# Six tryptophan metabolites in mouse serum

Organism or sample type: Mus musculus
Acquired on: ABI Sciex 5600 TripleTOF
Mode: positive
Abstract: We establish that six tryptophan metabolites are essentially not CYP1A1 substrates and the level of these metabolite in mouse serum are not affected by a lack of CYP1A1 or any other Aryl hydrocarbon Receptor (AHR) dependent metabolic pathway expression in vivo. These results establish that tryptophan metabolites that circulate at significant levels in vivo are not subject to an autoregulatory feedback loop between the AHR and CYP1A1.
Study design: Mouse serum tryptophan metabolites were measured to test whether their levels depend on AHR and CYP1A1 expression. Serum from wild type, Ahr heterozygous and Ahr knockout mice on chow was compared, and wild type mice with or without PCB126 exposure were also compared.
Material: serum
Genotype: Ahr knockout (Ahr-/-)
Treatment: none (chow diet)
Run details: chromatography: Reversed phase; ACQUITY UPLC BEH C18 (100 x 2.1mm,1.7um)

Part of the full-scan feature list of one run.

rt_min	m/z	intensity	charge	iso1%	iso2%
18.26	772.5485	2.2e3	1	55	-
18.26	767.5639	2.1e3	-	-	-
18.26	733.5537	2.1e3	-	-	-
18.26	837.6174	1.7e3	-	-	-
18.26	865.5272	1.7e3	-	-	-
18.26	838.5470	1.6e3	-	-	-
18.26	800.5198	1.6e3	-	-	-
18.26	211.1694	1.5e3	-	-	-
18.30	331.2626	1.4e4	1	22	-
18.30	817.5710	1.5e3	-	-	-
18.35	767.5747	1.5e3	-	-	-
18.39	786.6057	2.0e3	-	-	-
18.43	790.5613	6.3e3	-	-	-
18.52	818.5673	2.1e3	-	-	-
18.52	846.5389	1.6e3	-	-	-
18.56	816.5392	4.5e3	1	47	-
18.56	838.5209	1.9e3	-	-	-
18.56	678.4670	1.9e3	-	-	-
18.61	807.5712	3.3e5	-	-	-
18.61	928.4749	2.0e3	-	-	-
18.61	787.6650	1.5e3	-	-	-
18.65	552.4016	9.7e3	1	27	-
18.65	479.3301	1.8e3	-	-	-
18.69	457.3488	2.1e3	1	41	-
18.69	740.5210	2.1e3	-	-	-
18.69	891.8174	1.7e3	-	-	-
18.74	766.5548	2.8e3	-	-	-
18.74	814.8004	2.2e3	-	-	-
18.74	810.5246	1.7e3	-	-	-
18.74	823.5398	1.5e3	-	-	-
18.78	478.3281	3.7e3	-	-	-
18.82	809.5797	1.3e4	-	-	-
18.82	758.6464	1.9e3	-	-	-
18.82	407.7475	1.6e3	-	-	-
18.86	759.5724	4.1e5	1	9	-
18.91	793.5561	3.0e3	-	-	-
18.91	756.1540	2.7e3	-	-	-
18.91	431.7485	2.1e3	2	51	-
18.91	815.8098	1.7e3	-	-	-
18.91	864.5859	1.6e3	1	45	-
18.95	806.5680	3.8e5	-	-	-
18.95	808.5755	5.7e4	-	-	-
18.95	730.5365	2.1e3	1	43	-
18.95	848.5403	1.9e3	1	53	-
18.95	826.5469	1.7e3	-	-	-
18.95	432.7481	1.5e3	-	-	-
18.99	758.5682	3.2e5	-	-	-
18.99	357.2993	6.3e3	1	21	-
18.99	792.5561	2.7e3	-	-	-
18.99	339.2891	2.3e3	-	-	-
19.04	805.0506	2.4e3	-	-	-
19.04	803.6050	1.5e3	-	-	-
19.08	422.7613	2.9e3	2	60	-
19.08	578.4155	2.2e3	-	-	-
19.08	429.3721	1.9e3	-	-	-
19.08	811.0315	1.7e3	2	82	-
19.08	777.5458	1.5e3	-	-	-
19.12	398.7611	2.7e3	2	61	-
19.12	767.5582	1.6e3	-	-	-
